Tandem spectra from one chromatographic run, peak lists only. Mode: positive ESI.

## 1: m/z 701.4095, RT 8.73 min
strong (>30%): 659.2834
medium (5-30%): 129.1047 236.0687 260.1602 263.8930 297.1779 301.8914 309.7620 463.3220 503.3251 579.7661 646.2819 660.2865 660.3487 660.4768 661.0668 661.2946 662.3043

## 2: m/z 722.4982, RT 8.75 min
strong (>30%): 685.4359
medium (5-30%): 298.0147 333.2661 357.1411 388.1648 551.3228 552.3345 577.5174 578.5231 579.5269 607.3914 608.4133 663.4507 664.4531 686.4324 687.4294 702.9841 720.4927

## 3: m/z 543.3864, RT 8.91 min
strong (>30%): 543.3870
medium (5-30%): 102.0903 107.9694 197.7745 222.1389 225.0729 245.8941 251.1401 256.2314 256.2628 285.2779 310.0526 311.1177 311.3071 475.3080 483.2767 513.6625 540.8527

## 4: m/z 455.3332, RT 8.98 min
strong (>30%): 455.3353
medium (5-30%): 98.0594 118.1076 121.1034 130.1638 140.0709 168.0731 177.0529 177.1323 191.0310 217.1334 284.8145 301.2010 329.1526 399.4193 412.3187 413.2073 453.3258

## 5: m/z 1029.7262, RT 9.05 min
strong (>30%): 367.2810 368.2832 685.4313
medium (5-30%): 150.0585 204.0890 272.9797 343.1623 365.3056 369.2839 402.7355 646.4333 663.4865 686.4370 686.5572 687.4423 688.4580 727.4493 1025.6552

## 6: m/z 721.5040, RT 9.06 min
strong (>30%): 577.5170 685.4319
medium (5-30%): 96.9269 112.1170 132.1036 265.2491 439.1953 495.2601 551.3298 551.4818 578.5177 607.3922 608.3882 609.4355 663.4520 664.4688 701.3042 719.4807

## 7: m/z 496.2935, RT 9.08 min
strong (>30%): 496.2938
medium (5-30%): 84.0806 145.0601 212.2285 233.2186 251.9030 258.1378 279.1465 311.2930 312.2899 324.8928 330.1381 343.1258 373.2786 375.1719 393.2772 425.3291 437.2393

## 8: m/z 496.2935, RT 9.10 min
strong (>30%): 496.2933
medium (5-30%): 117.0707 169.0926 172.0341 202.1032 212.2459 227.1923 240.2643 242.1118 282.9523 298.2653 346.7920 357.1412 366.1992 367.4138 395.2270 429.2739 494.4626

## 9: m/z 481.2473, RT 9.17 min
strong (>30%): 481.2464
medium (5-30%): 96.0540 131.0865 133.0993 134.0229 135.0097 175.0326 176.0677 184.8908 185.0990 210.1456 211.0486 238.1810 251.2062 299.2274 425.1884 425.2293 479.5211

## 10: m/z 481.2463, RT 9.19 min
strong (>30%): 481.2472
medium (5-30%): 88.0435 107.0870 123.0472 132.1058 135.0466 140.1014 184.8962 204.0862 224.1997 250.0416 269.1895 275.0856 285.1601 291.1091 355.7410 404.2049 425.1890

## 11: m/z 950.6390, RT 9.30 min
strong (>30%): 286.1794 288.1949
medium (5-30%): 116.0919 140.1745 162.0560 175.0668 284.2914 284.8045 286.8883 287.1839 289.1937 290.2179 466.7222 531.9110 551.4955 621.4586 685.4380 739.5094

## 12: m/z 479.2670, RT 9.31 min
strong (>30%): 479.2681
medium (5-30%): 95.0881 98.1047 135.0143 140.0615 172.0315 181.8677 184.8853 217.0279 247.0612 273.0290 306.9727 307.1260 323.9652 339.1491 363.1583 425.1854 436.4537

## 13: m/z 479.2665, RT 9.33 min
strong (>30%): 479.2676
medium (5-30%): 81.0694 121.0990 123.1178 140.1438 162.0523 167.1003 176.0676 223.2720 259.1768 277.2266 294.8624 300.8319 345.3090 439.3074 439.7575 452.5558 477.2078

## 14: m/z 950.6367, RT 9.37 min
strong (>30%): 286.1779 288.1947
medium (5-30%): 48.0781 165.0942 192.9094 230.2588 286.2253 287.1814 288.2425 289.1982 302.0157 352.8076 441.0925 686.4457 736.5280 808.4351 907.3373 927.5869

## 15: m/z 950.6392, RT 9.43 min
strong (>30%): 286.1799 288.1953
medium (5-30%): 285.1671 287.1821 288.2461 289.1991 290.1998 361.2517 409.7798 529.0038 599.3580 611.2574 685.4391
weak (<5%): 155.0724 238.7459 289.1241 617.5238 835.1681

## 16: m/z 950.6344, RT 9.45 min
strong (>30%): 286.1787 288.1945
medium (5-30%): 156.1412 184.0970 187.0732 286.2165 287.1843 287.2133 288.1321 289.1982
weak (<5%): 127.0149 154.0887 242.8454 285.1259 287.7813 297.1197 548.6701 689.7333

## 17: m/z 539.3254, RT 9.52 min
strong (>30%): 282.2827 539.3236
medium (5-30%): 107.0870 108.0581 224.9027 227.1233 234.1118 236.1205 257.9556 258.1502 261.8173 281.2960 283.2758 284.8050 299.3072 484.2732 522.3717 537.3130

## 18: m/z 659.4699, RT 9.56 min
strong (>30%): 495.2647 551.3289 659.4670
medium (5-30%): 89.0536 201.0701 211.0947 226.1268 314.2989 322.9892 343.1404 351.1443 376.3111 439.2028 494.4139 496.2650 607.3898 609.4461 622.5195

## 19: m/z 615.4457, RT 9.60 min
strong (>30%): 615.4424
medium (5-30%): 86.0976 117.0892 118.9386 149.0908 190.9237 268.8242 282.8083 291.0751 302.7864 307.6939 325.8570 377.2131 415.2623 441.3136 589.3929 613.3558 613.4053

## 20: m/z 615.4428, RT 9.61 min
strong (>30%): 615.4427
medium (5-30%): 89.0611 99.0816 133.0875 135.1135 166.0918 175.0350 185.9870 214.1119 219.1444 227.1231 245.1181 329.1198 414.2784 458.1932 598.7587 612.4269 613.5703

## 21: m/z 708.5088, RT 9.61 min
strong (>30%): 551.3265 607.3871 608.3848 663.4468
medium (5-30%): 121.0989 132.0988 197.0796 343.2468 346.2328 372.1650 495.2617 497.2751 552.3288 601.4956 609.4247 648.9727 664.4522 665.4556

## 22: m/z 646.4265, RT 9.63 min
strong (>30%): 459.2632 646.4283
medium (5-30%): 95.0842 130.9977 177.1085 234.1471 262.1445 280.1537 284.8122 403.2016 459.3433 460.2697 515.3267 516.3337 526.3944 586.4034 597.5827 643.4279

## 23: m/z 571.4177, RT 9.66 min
strong (>30%): 571.4188
medium (5-30%): 84.9340 116.0169 136.0557 145.0815 166.0867 249.9473 263.1894 287.1501 311.2892 312.3158 413.2557 447.7348 508.4221 551.3786 568.8754 569.3876 569.4682

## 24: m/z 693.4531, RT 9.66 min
strong (>30%): 693.4533
medium (5-30%): 103.0808 141.0513 206.8073 212.0950 226.9495 297.2738 437.2026 438.2164 495.2495 505.3497 506.3474 549.4905 550.4841 551.5008 552.4991 559.4367 691.4607

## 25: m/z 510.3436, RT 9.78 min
strong (>30%): 510.3479
medium (5-30%): 88.0453 90.0657 109.1042 140.0685 164.1072 165.0457 177.1150 179.1886 197.1486 205.1013 233.1182 284.8111 354.2129 371.1727 410.2504 505.8524 508.5448

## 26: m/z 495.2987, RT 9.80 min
strong (>30%): 495.2973
medium (5-30%): 84.0806 110.0615 172.1149 269.0493 284.8145 288.9323 315.1417 339.3249 340.3217 369.2182 405.2245 411.4754 411.8304 433.3279 477.8290 493.2862 493.5455

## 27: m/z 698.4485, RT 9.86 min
strong (>30%): 698.4487
medium (5-30%): 87.0439 91.0988 115.1151 145.0985 175.1246 188.1324 190.9033 200.1218 203.1276 214.0540 214.1476 247.1689 258.1633 261.1711 531.3233 650.4276 695.9653

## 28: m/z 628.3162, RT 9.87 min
strong (>30%): 497.2778 498.2831
medium (5-30%): 242.2955 265.1928 409.3692 413.2622 414.4529 425.7595 429.0885 439.0617 441.2097 487.1386 497.3309 500.3725 534.3207 586.3808 624.4702 625.9067

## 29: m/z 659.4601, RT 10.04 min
strong (>30%): 383.1484 495.2591 599.4365 659.4599
medium (5-30%): 173.8957 185.8869 269.8163 270.1593 275.1388 284.8046 329.2141 353.1962 403.2586 444.3512 465.3419 547.3372 599.5721 607.3845

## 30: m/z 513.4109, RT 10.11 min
strong (>30%): 513.4102
medium (5-30%): 96.0501 193.1773 283.2658 401.2274
weak (<5%): 104.0722 109.1068 133.1153 242.8516 256.2601 283.1763 297.1779 305.1990 361.7958 426.7937 457.3599 469.3858 510.2957

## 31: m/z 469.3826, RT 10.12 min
strong (>30%): 469.3867
medium (5-30%): 165.1683 176.0633 185.0936 197.1486 198.2163 218.1070 231.2523 251.0958 255.2552 263.2410 291.9408 399.1967 414.2869 431.3976 452.2640 466.5280 467.5222

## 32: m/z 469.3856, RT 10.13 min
strong (>30%): 469.3867
medium (5-30%): 466.5279
weak (<5%): 105.0662 148.0925 191.1711 205.1896 228.7470 250.7715 270.8588 272.1953 278.1143 281.1594 293.8528 298.3408 369.3672 397.0152 454.9695 466.3571

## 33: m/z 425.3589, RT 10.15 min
strong (>30%): 425.3594
medium (5-30%): 101.0604 121.1056 132.1058 156.1386 177.0476 184.8935 195.1218 202.0862 222.0677 253.0716 269.9860 324.3295 386.1815 398.3433 421.3328 423.3126 423.4287

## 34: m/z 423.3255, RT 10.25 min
strong (>30%): 423.3249
medium (5-30%): 140.0661 184.8934 196.1310 199.1325 221.0526 407.2941 407.3604
weak (<5%): 94.0673 141.0820 155.0129 156.1038 172.0340 270.9896 287.1104 367.1468 368.2484 409.3087

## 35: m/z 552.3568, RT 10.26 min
strong (>30%): 550.6296
medium (5-30%): 135.0027 157.0740 177.0714 184.9799 190.9182 222.2187 255.2329 274.1633 281.3026 282.2682 282.2971 283.1327 283.2574 311.3207 430.8814 545.9816 552.3572

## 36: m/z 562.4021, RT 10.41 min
strong (>30%): 282.2781 307.1082 310.3072 363.1714 419.2357
medium (5-30%): 281.2915 299.3072 308.1110 309.3293 327.3336 364.1733 475.3046 515.3192 559.3776 559.5172 560.3844 560.4623 560.5145

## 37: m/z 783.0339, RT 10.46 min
strong (>30%): 87.0453 145.0854 175.1351 200.1212 203.1277 229.1409 258.1759 287.1768 316.2012 319.2095 591.3638 617.5158 618.5097 663.4594 664.4594 779.5233 780.5164 783.0311

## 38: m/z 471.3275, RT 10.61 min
strong (>30%): 471.3264
medium (5-30%): 119.0882 132.0989 140.1461 174.0476 184.8853 194.0430 212.2399 221.8632 234.1300 251.0463 251.0737 307.1139 340.1749 345.2239 360.2093 468.4002 469.3850

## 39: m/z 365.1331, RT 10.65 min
strong (>30%): 96.0715 97.0991 138.1132 145.1414 164.1453 166.1533 169.1623 180.1372 183.1898 185.1016 305.1503 324.3695
medium (5-30%): 163.0520 363.1923 363.3249 365.1384

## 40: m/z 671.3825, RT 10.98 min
strong (>30%): 671.3797
medium (5-30%): 87.0483 148.0900 162.0484 224.0926 261.1712 282.2771 311.2963 313.1742 315.0782 371.1689 430.1309 588.2499 608.4342 613.3525 654.9474 669.3274 669.4361

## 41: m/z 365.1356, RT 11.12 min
strong (>30%): 130.1624 159.1137 161.0201 162.0459 166.1586 173.0892 183.1851 215.1752 240.1054 252.0703 285.2744 312.3285 349.3195 349.7600
medium (5-30%): 348.8609

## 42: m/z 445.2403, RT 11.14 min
strong (>30%): 445.2425
medium (5-30%): 107.9651 140.9616 150.0974 168.7954 175.0299 176.0636 177.0079 213.0081 244.1730 259.0519 310.2379 341.1906 357.1833 412.2339 442.3626 443.1951 443.2976

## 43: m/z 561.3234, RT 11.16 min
strong (>30%): 282.2758 559.3815 559.5131 561.3246
medium (5-30%): 120.9854 175.0353 176.0810 240.0470 283.2914 310.3103 310.8162 365.1768 424.2721 457.2922 514.4287 515.3227 558.4475 559.1223

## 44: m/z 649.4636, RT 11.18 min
strong (>30%): 647.4351 649.4602
medium (5-30%): 115.0855 144.0827 195.0583 205.1985 213.0813 240.1181 244.0617 342.7875 423.2249 432.2658 478.3318 535.3170 561.7488 580.4086 589.4350 590.4347

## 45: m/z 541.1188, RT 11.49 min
strong (>30%): 541.1193
medium (5-30%): 100.0757 177.1060 180.1055 240.9874 272.2711 282.2768 283.2654 299.0627 299.3033 301.0668 301.1461 304.0682 311.2967 334.9598 340.0544 417.0434 474.9053

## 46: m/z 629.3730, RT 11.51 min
strong (>30%): 629.3730
medium (5-30%): 107.9716 135.0007 137.0945 191.1770 216.9288 229.0302 237.1486 242.9326 261.1043 265.1901 276.9558 321.1988 389.3414 436.1764 559.5156 610.4083 627.5693

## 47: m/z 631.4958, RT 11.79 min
strong (>30%): 474.3107 475.3185 530.3748 531.3795 586.4412 587.4401
medium (5-30%): 83.0866 158.9634 176.0626 249.1689 319.8781 353.6976 362.1896 369.7843 408.2403 418.2447 476.3192 629.0886

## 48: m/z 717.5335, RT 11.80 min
strong (>30%): 130.1590 474.3109 530.3702 586.4373 587.4380
medium (5-30%): 123.1135 131.0320 255.1508 259.7695 385.2607 475.3071 476.3157 484.5758 501.6101 531.3745 577.5096 586.5164 648.9387

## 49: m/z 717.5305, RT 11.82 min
strong (>30%): 130.1582 474.3099 530.3729 531.3784 586.4363
medium (5-30%): 63.0850 96.9229 121.0990 131.1628 226.9515 265.7628 418.2535 475.3195 475.3813 505.3384 552.7565 587.4365 588.4344

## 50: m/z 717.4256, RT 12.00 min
strong (>30%): 497.2735
medium (5-30%): 132.1047 151.1073 197.1540 228.1460 243.1333 300.9385 311.2890 404.8523 416.9775 450.0510 468.1873 480.9973 495.3154 498.2836 577.5157 642.1689 717.4208

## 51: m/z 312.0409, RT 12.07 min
strong (>30%): 90.9813 106.9515 107.9662 110.0158 134.0714 146.0607 175.0376 175.0636 176.0627 186.0525 188.0689 189.0745 192.0603 200.0710 243.0999 268.2092 268.3036 269.2977

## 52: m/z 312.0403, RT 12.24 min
strong (>30%): 64.8898 97.1051 101.0225 132.0465 136.8245 144.9764 146.0636 175.0328 175.0623 176.0638 176.0916
medium (5-30%): 184.8937 184.9775 191.1163 226.9558 254.2846 268.2969 272.9735

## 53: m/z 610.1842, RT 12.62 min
strong (>30%): 149.0437 266.9983 299.0645 355.0707 356.0735
medium (5-30%): 167.0542 221.0827 226.9498 239.0928 241.0912 281.0532 285.0089 286.0126 287.0030 339.0360 357.0710 415.0455 608.5246

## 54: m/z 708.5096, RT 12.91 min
strong (>30%): 200.9518 495.2654 551.3301 607.3895 608.3910 663.4537 664.4529
medium (5-30%): 128.9580 304.1685 322.2138 380.9762 439.1962 496.2687 609.3969 663.5436 665.4636 705.5338 706.1555

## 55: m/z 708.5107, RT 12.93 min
strong (>30%): 495.2682 551.3276 552.3347 607.3873 608.3989 663.4540 664.4591
medium (5-30%): 286.1954 311.0109 383.1720 434.2913 496.2650 553.3428 663.5393 665.4620 681.4465 705.5137 708.5034

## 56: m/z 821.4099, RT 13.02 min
strong (>30%): 685.4372 686.4388
medium (5-30%): 154.1012 156.1368 158.0919 159.1916 160.1109 193.1333 431.9309 488.8650 685.0897 685.5302 686.5122 686.5660 687.4440 688.4647
weak (<5%): 158.1324 687.5325

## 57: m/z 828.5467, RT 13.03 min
strong (>30%): 165.1102 166.0956 685.4406
medium (5-30%): 124.0885 125.0711 161.0127 162.1003 164.1175 167.1016 449.5250 551.3234 607.3824 608.3888 617.3823 647.2584 663.4407 686.4302 687.4387

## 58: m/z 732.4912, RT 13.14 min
strong (>30%): 687.4431 688.4460
medium (5-30%): 226.9511 260.9500 265.2547 362.9202 441.9955 495.2650 551.3257 607.3934 635.4780 663.4515 674.3514 684.5648 685.2255 686.4507 689.4466 691.9576

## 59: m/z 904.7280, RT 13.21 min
strong (>30%): 242.2833
medium (5-30%): 226.9522 241.1734 243.2869 362.9274 430.9132 498.8984 607.3915 608.3929 663.4521 664.4598 665.4566
weak (<5%): 90.9744 244.2315 551.3293 566.8906 904.7271

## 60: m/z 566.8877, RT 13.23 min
strong (>30%): 90.9766 158.9652 226.9504
medium (5-30%): 84.0132 97.1011 159.0485 207.0563 226.9946 228.9546 239.0869 252.8726 275.2476 294.9956 314.8490 324.3233 362.9286 525.3933 565.1220

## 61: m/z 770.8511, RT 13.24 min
strong (>30%): 226.9507 362.9255
medium (5-30%): 110.0706 121.9472 154.9957 158.9654 242.9167 294.9412 363.8976 382.8799 388.9055 419.8123 422.8777 430.9174 431.9001 626.8672 650.2808 686.4355

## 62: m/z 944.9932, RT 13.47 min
strong (>30%): 169.8690 216.8874 238.8932 276.9751 292.9437 350.9282 364.8803 442.9818 575.3708 600.7845 663.2409 699.1943 752.1915 768.8021 779.9989 796.9458 834.5358 944.9875

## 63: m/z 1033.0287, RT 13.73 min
strong (>30%): 943.9886
medium (5-30%): 115.0364 526.5026 738.8928 944.9943
weak (<5%): 944.1465

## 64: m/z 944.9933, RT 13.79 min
strong (>30%): 944.9906
medium (5-30%): 144.9906 173.0733 195.0274 312.2650 371.4101 384.1293 412.9283 504.3289 551.5046 604.7669 619.4182 671.8746 753.0256 760.0847 782.7214 823.6655 922.0290

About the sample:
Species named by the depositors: Homo sapiens
Instrument: maXis
Preparation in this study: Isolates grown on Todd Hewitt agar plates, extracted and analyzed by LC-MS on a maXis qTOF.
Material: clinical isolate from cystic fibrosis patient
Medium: Todd Hewitt agar
Dataset: CF Strains Todd Hewitt Agar
Keywords: Cystic fibrosis, bacterial isolates
